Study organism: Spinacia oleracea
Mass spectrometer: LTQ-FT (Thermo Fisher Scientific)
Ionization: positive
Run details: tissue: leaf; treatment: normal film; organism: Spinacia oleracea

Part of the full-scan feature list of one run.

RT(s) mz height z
3294 947.515 9.8e3 1
3296 1264.695 9.9e3 -
3298 896.774 2.7e4 1
3298 236.184 2.4e4 -
3298 1124.627 1.1e4 1
3303 818.916 2.9e4 -
3303 614.307 2.5e4 -
3303 405.216 1.7e4 -
3303 570.327 1.6e4 -
3303 394.920 1.4e4 -
3303 381.036 1.1e4 -
3303 270.305 9.4e3 -
3303 425.301 9.2e3 -
3303 376.033 8.7e3 -
3305 691.081 3.0e4 -
3305 534.938 2.3e4 -
3305 502.611 2.2e4 -
3305 540.601 2.1e4 -
3305 1080.888 2.0e4 -
3305 1081.222 1.8e4 -
3305 304.645 1.8e4 -
3305 425.286 1.5e4 -
3305 359.735 1.5e4 -
3305 1450.813 1.4e4 1
3305 615.405 1.4e4 -
3305 405.708 1.3e4 -
3305 546.280 1.3e4 -
3305 269.802 1.2e4 -
3305 394.914 1.2e4 -
3305 502.617 1.2e4 -
3305 1253.534 1.1e4 1
3305 215.842 1.0e4 -
3305 179.868 1.0e4 -
3305 539.582 1.0e4 -
3305 359.739 9.9e3 -
3305 539.595 9.3e3 -
3307 789.812 3.3e4 -
3307 552.871 3.0e4 -
3307 921.441 2.4e4 -
3307 394.910 2.3e4 -
